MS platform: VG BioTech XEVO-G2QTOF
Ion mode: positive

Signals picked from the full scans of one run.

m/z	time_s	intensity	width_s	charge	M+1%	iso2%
137.987	453	3.0e2	3	-	-	-
169.977	453	3.2e2	2	-	-	-
171.993	453	3.2e2	1	-	-	-
113.963	454	2.9e2	3	-	-	-
159.965	454	3.3e2	2	-	-	-
110.522	454	4.2e2	1	-	-	-
154.993	455	4.4e2	3	-	-	-
128.952	455	4.3e2	1	-	-	-
158.004	455	3.3e2	3	-	-	-
184.984	455	4.7e2	1	-	-	-
113.017	455	3.1e2	1	-	-	-
169.980	455	3.3e2	1	-	-	-
156.968	455	2.8e2	1	-	-	-
111.524	456	3.5e2	1	-	-	-
139.987	456	3.0e2	2	-	-	-
171.994	457	4.0e2	2	-	-	-
154.992	457	3.4e2	2	-	-	-
130.006	457	3.0e2	1	-	-	-
171.151	457	2.7e2	1	-	-	-
158.004	457	4.1e2	1	-	-	-
141.958	457	5.1e2	1	-	-	-
171.993	458	4.6e2	1	-	-	-
158.001	458	3.3e2	1	-	-	-
113.965	458	2.9e2	2	-	-	-
137.987	458	2.8e2	2	-	-	-
126.972	458	2.7e2	1	-	-	-
141.962	458	3.8e2	1	-	-	-
159.968	458	3.7e2	2	-	-	-
199.988	458	6.2e2	0	-	-	-
113.962	458	3.3e2	1	-	-	-
182.986	458	6.0e2	2	-	-	-
139.989	458	3.4e2	2	-	-	-
128.954	458	3.4e2	1	-	-	-
113.964	459	3.2e2	1	-	-	-
154.989	459	3.8e2	4	-	-	-
113.014	459	2.8e2	1	-	-	-
112.518	459	3.2e2	3	-	-	-
228.269	459	3.0e2	1	-	-	-
158.002	460	3.1e2	1	-	-	-
171.996	460	3.6e2	1	-	-	-
154.988	460	2.6e2	1	-	-	-
186.984	460	2.7e2	1	-	-	-
111.521	461	3.8e2	2	-	-	-
171.993	461	3.1e2	4	-	-	-
158.004	461	3.6e2	4	-	-	-
182.986	461	6.0e2	1	-	-	-
186.982	461	3.0e2	2	-	-	-
159.965	461	2.6e2	2	-	-	-
139.988	461	4.2e2	1	-	-	-
113.016	462	3.2e2	1	-	-	-
184.989	462	4.6e2	1	-	-	-
154.991	462	3.8e2	2	-	-	-
184.985	463	4.3e2	2	-	-	-
199.993	463	3.2e2	1	-	-	-
113.965	464	2.9e2	2	-	-	-
130.009	464	2.9e2	1	-	-	-
113.018	464	2.8e2	1	-	-	-
158.003	465	3.4e2	2	-	-	-
141.965	465	2.9e2	2	-	-	-
154.993	465	4.2e2	1	-	-	-
171.149	465	2.8e2	1	-	-	-
177.052	465	4.7e2	1	-	-	-
199.990	465	3.8e2	1	-	-	-
182.987	465	6.1e2	1	-	-	-
111.524	466	2.9e2	1	-	-	-
177.055	466	4.9e2	3	-	-	-
139.989	466	3.6e2	4	-	-	-
128.951	466	4.8e2	3	-	-	-
113.964	466	4.9e2	1	-	-	-
156.967	467	3.4e2	1	-	-	-
112.519	467	3.3e2	1	-	-	-
182.966	467	3.0e2	1	-	-	-
137.988	467	2.8e2	3	-	-	-
182.986	467	5.6e2	3	1	9	-
112.521	468	2.8e2	1	-	-	-
169.977	468	2.9e2	1	-	-	-
128.949	468	3.6e2	1	-	-	-
158.004	469	3.3e2	3	-	-	-
139.989	469	2.9e2	2	-	-	-
110.523	469	4.0e2	1	-	-	-
171.994	469	3.3e2	3	-	-	-
158.001	469	3.5e2	1	-	-	-
159.964	469	2.9e2	1	-	-	-
154.990	469	4.6e2	2	-	-	-
169.975	469	2.9e2	1	-	-	-
199.988	470	4.0e2	1	-	-	-
128.951	470	3.7e2	1	-	-	-
113.961	470	3.2e2	1	-	-	-
159.967	470	2.8e2	1	-	-	-
158.002	471	2.7e2	1	-	-	-
111.521	471	4.9e2	2	-	-	-
171.150	471	3.5e2	1	-	-	-
199.985	471	3.2e2	2	-	-	-
113.017	471	3.4e2	3	-	-	-
169.974	472	3.0e2	0	-	-	-
182.985	472	5.2e2	4	-	-	-
137.987	472	2.7e2	3	-	-	-
169.977	473	3.4e2	2	-	-	-
139.988	473	3.0e2	1	-	-	-
241.885	473	2.9e2	1	-	-	-
199.990	473	4.3e2	2	-	-	-
158.004	473	4.0e2	2	-	-	-
182.987	474	6.1e2	1	-	-	-
141.962	474	3.5e2	1	-	-	-
184.987	474	5.9e2	1	-	-	-
279.091	474	2.7e2	1	-	-	-
112.518	475	2.7e2	1	-	-	-
171.993	475	3.1e2	2	-	-	-
141.961	475	5.6e2	1	-	-	-
156.966	475	2.6e2	2	-	-	-
111.521	476	4.9e2	1	-	-	-
159.966	476	2.9e2	2	-	-	-
154.994	476	2.6e2	1	-	-	-
139.989	476	4.2e2	2	-	-	-
279.098	476	3.0e2	1	-	-	-
113.963	476	2.8e2	1	-	-	-
199.987	477	4.2e2	3	-	-	-
184.984	477	4.1e2	1	-	-	-
182.982	477	3.7e2	1	-	-	-
186.981	477	3.5e2	2	-	-	-
171.994	477	3.2e2	2	-	-	-
112.521	477	2.7e2	1	-	-	-
110.521	477	3.7e2	1	-	-	-
171.149	478	2.6e2	3	-	-	-
199.991	478	3.9e2	2	-	-	-
130.010	478	2.7e2	1	-	-	-
113.016	478	2.7e2	1	-	-	-
111.524	478	3.6e2	1	-	-	-
184.983	479	4.8e2	1	-	-	-
171.151	479	2.6e2	2	-	-	-
241.883	479	2.8e2	0	-	-	-
199.988	480	4.7e2	3	-	-	-
130.009	480	2.8e2	1	-	-	-
186.981	480	3.6e2	1	-	-	-
176.972	480	2.7e2	1	-	-	-
182.990	481	3.9e2	1	-	-	-
158.007	481	4.5e2	2	-	-	-
182.963	481	2.8e2	1	-	-	-
141.961	482	4.0e2	1	-	-	-
139.988	482	3.8e2	2	-	-	-
113.017	482	2.7e2	1	-	-	-
171.147	482	3.6e2	1	-	-	-
182.985	482	6.2e2	11	-	-	-
111.522	482	4.5e2	3	-	-	-
241.886	482	2.9e2	1	-	-	-
171.994	482	3.9e2	1	-	-	-
112.519	483	3.0e2	1	-	-	-
159.964	483	2.9e2	1	-	-	-
110.522	483	3.9e2	1	-	-	-
171.994	483	3.0e2	0	-	-	-
171.149	484	3.6e2	1	-	-	-
128.953	484	2.7e2	1	-	-	-
186.981	484	3.0e2	2	-	-	-
141.959	485	5.9e2	2	-	-	-
329.002	485	2.7e2	1	-	-	-
112.520	485	2.6e2	1	-	-	-
111.521	485	5.8e2	1	-	-	-
171.149	485	2.7e2	1	-	-	-
110.523	486	2.9e2	1	-	-	-
159.966	486	2.8e2	1	-	-	-
112.519	486	3.2e2	3	-	-	-
182.991	486	3.1e2	1	-	-	-
199.989	486	3.5e2	3	-	-	-
113.966	487	3.1e2	1	-	-	-
139.987	487	2.9e2	2	-	-	-
113.017	487	4.5e2	1	-	-	-
199.987	487	3.6e2	1	-	-	-
158.004	487	3.5e2	2	-	-	-
128.950	488	4.1e2	3	-	-	-
158.001	488	2.7e2	1	-	-	-
113.963	488	3.3e2	1	-	-	-
154.991	489	5.2e2	5	-	-	-
186.984	489	3.4e2	3	-	-	-
139.990	489	3.6e2	1	-	-	-
199.988	489	4.2e2	1	-	-	-
128.951	489	3.4e2	1	-	-	-
111.521	490	5.1e2	3	-	-	-
141.958	490	3.1e2	1	-	-	-
113.021	490	2.9e2	1	-	-	-
318.302	492	5.1e2	3	-	-	-
199.992	492	3.1e2	2	-	-	-
171.993	492	3.9e2	2	-	-	-
171.153	492	2.8e2	0	-	-	-
128.951	492	3.1e2	5	-	-	-
195.993	492	3.2e2	1	-	-	-
111.521	493	4.8e2	1	-	-	-
113.964	493	3.2e2	2	-	-	-
154.989	494	3.9e2	2	-	-	-
139.986	494	3.8e2	1	-	-	-
199.988	494	3.4e2	3	-	-	-
154.990	494	4.0e2	3	-	-	-
141.956	495	3.8e2	2	-	-	-
112.519	495	4.3e2	1	-	-	-
158.002	495	2.7e2	2	-	-	-
182.985	495	6.1e2	13	-	-	-
171.148	496	2.8e2	3	-	-	-
130.966	496	6.1e2	4	-	-	-
186.980	496	3.4e2	1	-	-	-
113.964	496	3.6e2	1	-	-	-
169.977	497	4.2e2	3	-	-	-
112.520	497	2.8e2	1	-	-	-
184.983	497	4.8e2	1	-	-	-
171.149	497	2.9e2	1	-	-	-
159.968	497	3.0e2	1	-	-	-
110.523	498	3.2e2	1	-	-	-
182.963	498	2.9e2	1	-	-	-
111.523	498	4.9e2	1	-	-	-
112.519	498	4.1e2	1	-	-	-
159.964	498	3.2e2	1	-	-	-
110.521	499	3.5e2	1	-	-	-
154.991	499	4.6e2	1	-	-	-
186.981	499	2.7e2	1	-	-	-
113.016	500	3.3e2	1	-	-	-
199.992	500	2.8e2	2	-	-	-
128.950	500	3.4e2	3	-	-	-
110.523	500	3.2e2	1	-	-	-
158.004	500	3.3e2	1	-	-	-
186.981	501	3.3e2	3	-	-	-
112.519	501	2.9e2	1	-	-	-
169.978	501	2.9e2	1	-	-	-
110.520	502	3.2e2	2	-	-	-
139.989	502	5.2e2	2	-	-	-
241.884	502	2.6e2	2	-	-	-
137.987	502	3.2e2	0	-	-	-
137.989	503	2.8e2	1	-	-	-
159.962	503	3.5e2	1	-	-	-
158.003	503	3.2e2	2	-	-	-
130.964	503	3.6e2	1	-	-	-
128.951	503	3.4e2	2	-	-	-
113.965	503	3.5e2	1	-	-	-
169.977	503	2.9e2	1	-	-	-
139.987	503	4.4e2	2	-	-	-
112.519	504	3.3e2	2	-	-	-
130.007	504	2.7e2	2	-	-	-
159.964	504	3.5e2	0	-	-	-
186.983	505	2.9e2	1	-	-	-
171.993	505	2.7e2	2	-	-	-
171.149	505	3.1e2	4	-	-	-
113.963	505	3.1e2	4	-	-	-
141.982	505	2.6e2	1	-	-	-
169.978	505	3.2e2	1	-	-	-
199.990	505	3.4e2	1	-	-	-
113.017	505	3.3e2	2	-	-	-
112.522	506	2.8e2	1	-	-	-
141.959	506	6.1e2	1	-	-	-
159.966	507	2.8e2	3	-	-	-
112.518	507	3.3e2	2	-	-	-
186.985	507	2.7e2	1	-	-	-
182.987	508	5.9e2	1	-	-	-
171.148	508	3.3e2	1	-	-	-
199.991	508	2.8e2	1	-	-	-
130.967	508	4.7e2	2	-	-	-
186.980	508	3.6e2	2	-	-	-
182.984	509	4.8e2	1	-	-	-
130.965	509	4.7e2	2	1	10	-
129.128	509	4.7e2	2	-	-	-
199.986	509	2.7e2	2	-	-	-
158.002	509	3.9e2	2	-	-	-
130.967	510	5.5e2	3	-	-	-
182.963	510	2.6e2	1	-	-	-
171.148	510	3.1e2	1	-	-	-
137.988	510	2.9e2	2	-	-	-
184.988	510	6.0e2	1	-	-	-
186.983	510	3.9e2	1	-	-	-
169.979	510	3.7e2	2	-	-	-
113.963	511	2.8e2	3	-	-	-
113.017	511	4.9e2	2	-	-	-
111.521	511	5.6e2	4	-	-	-
159.965	512	3.3e2	1	-	-	-
113.965	512	2.6e2	4	-	-	-
182.985	512	5.9e2	4	-	-	-
141.958	512	4.9e2	3	-	-	-
112.519	512	3.3e2	1	-	-	-
110.520	512	3.1e2	1	-	-	-
128.950	512	2.7e2	1	-	-	-
186.981	512	2.9e2	3	-	-	-
171.992	512	2.8e2	1	-	-	-
182.981	513	3.9e2	1	-	-	-
154.991	513	4.2e2	2	-	-	-
182.990	513	4.7e2	1	-	-	-
171.996	514	3.1e2	2	-	-	-
199.996	514	2.7e2	0	-	-	-
186.984	514	2.9e2	1	-	-	-
110.523	514	2.9e2	2	-	-	-
184.993	514	2.7e2	0	-	-	-
199.988	515	4.1e2	3	-	-	-
169.980	515	2.7e2	2	-	-	-
154.991	515	4.1e2	2	-	-	-
113.018	515	2.6e2	1	-	-	-
195.995	516	2.8e2	3	-	-	-
113.964	516	3.8e2	5	-	-	-
186.981	516	3.1e2	2	-	-	-
128.951	516	3.0e2	1	-	-	-
137.987	516	3.0e2	2	-	-	-
141.959	516	6.3e2	5	-	-	-
182.986	516	5.6e2	5	-	-	-
282.913	517	2.6e2	1	-	-	-
130.967	517	5.4e2	2	-	-	-
169.981	517	2.6e2	0	-	-	-
131.534	518	2.8e2	1	-	-	-
223.992	518	3.2e2	1	-	-	-
159.965	518	3.0e2	1	-	-	-
220.180	518	2.7e2	1	-	-	-
139.989	519	5.7e2	1	-	-	-
158.002	519	4.1e2	1	-	-	-
111.521	519	5.7e2	3	-	-	-
186.984	519	3.2e2	1	-	-	-
186.955	519	6.3e2	1	-	-	-
171.148	519	2.8e2	3	-	-	-
128.952	520	4.3e2	0	-	-	-
199.989	520	2.9e2	1	-	-	-
139.986	521	3.4e2	1	-	-	-
158.003	521	3.3e2	2	-	-	-
110.521	521	4.8e2	2	-	-	-
128.952	521	3.1e2	3	-	-	-
199.987	521	3.1e2	1	-	-	-
186.982	522	4.3e2	3	-	-	-
113.019	522	2.8e2	1	-	-	-
141.960	522	5.5e2	2	-	-	-
182.990	522	3.8e2	1	-	-	-
158.006	522	3.4e2	2	-	-	-
182.984	522	4.1e2	2	-	-	-
112.518	522	4.1e2	1	-	-	-
111.118	522	4.0e2	1	-	-	-
110.520	523	3.4e2	1	-	-	-
113.015	523	4.7e2	1	-	-	-
199.988	523	3.6e2	1	-	-	-
130.007	523	2.8e2	1	-	-	-
137.988	523	2.7e2	2	-	-	-
154.991	524	5.2e2	4	-	-	-
111.118	524	2.9e2	1	-	-	-
139.991	524	4.5e2	1	-	-	-
128.951	524	3.1e2	1	-	-	-
182.986	524	5.8e2	2	1	10	-
199.990	524	2.8e2	1	-	-	-
113.017	525	4.3e2	1	-	-	-
223.992	525	3.2e2	2	-	-	-
241.887	525	3.6e2	1	-	-	-
186.984	525	4.0e2	2	-	-	-
154.988	526	4.2e2	1	-	-	-
110.519	526	2.6e2	1	-	-	-
128.952	526	3.2e2	1	-	-	-
241.882	526	2.6e2	1	-	-	-
199.992	526	3.1e2	3	-	-	-
158.004	526	2.9e2	1	-	-	-
110.522	527	2.7e2	1	-	-	-
139.988	527	5.4e2	2	-	-	-
182.986	527	5.8e2	5	-	-	-
112.519	527	3.9e2	1	-	-	-
186.981	527	2.9e2	1	-	-	-
169.979	528	4.4e2	1	-	-	-
110.518	528	3.1e2	1	-	-	-
158.007	528	2.7e2	1	-	-	-
110.524	528	2.7e2	1	-	-	-
171.993	528	2.8e2	2	-	-	-
141.983	529	2.6e2	1	-	-	-
199.988	529	2.9e2	1	-	-	-
199.985	529	3.2e2	1	-	-	-
130.970	529	3.2e2	1	-	-	-
113.963	530	2.9e2	4	-	-	-
171.148	530	2.9e2	1	-	-	-
110.521	531	5.9e2	1	-	-	-
182.964	531	3.0e2	1	-	-	-
113.017	531	4.3e2	2	-	-	-
154.992	531	3.8e2	4	-	-	-
111.523	531	6.2e2	1	-	-	-
141.959	532	5.0e2	4	-	-	-
128.950	532	3.3e2	1	-	-	-
110.521	532	4.5e2	1	-	-	-
171.151	532	2.6e2	1	-	-	-
140.996	532	2.9e2	3	-	-	-
186.983	532	3.7e2	3	-	-	-
112.518	533	5.1e2	1	-	-	-
139.987	533	3.8e2	1	-	-	-
158.003	533	4.3e2	4	-	-	-
199.990	533	3.5e2	1	-	-	-
128.950	534	3.2e2	2	-	-	-
181.122	534	3.0e2	1	-	-	-
199.987	534	3.4e2	1	-	-	-
186.979	535	2.8e2	3	-	-	-
130.966	535	4.4e2	2	-	-	-
112.520	535	4.1e2	1	-	-	-
139.989	535	4.2e2	2	-	-	-
113.964	536	3.5e2	1	-	-	-
169.977	536	2.7e2	3	-	-	-
128.950	536	2.6e2	1	-	-	-
171.153	536	4.0e2	1	-	-	-
154.990	537	3.7e2	2	-	-	-
171.149	537	3.0e2	1	-	-	-
140.995	538	2.8e2	2	-	-	-
110.522	538	4.0e2	1	-	-	-
112.519	538	3.4e2	3	-	-	-
143.960	538	2.8e2	1	-	-	-
171.148	538	2.8e2	0	-	-	-
199.984	539	3.3e2	1	-	-	-
128.950	539	3.1e2	1	-	-	-
171.149	539	3.2e2	1	-	-	-
111.525	539	3.2e2	0	-	-	-
186.984	539	3.1e2	1	-	-	-
128.953	539	2.6e2	1	-	-	-
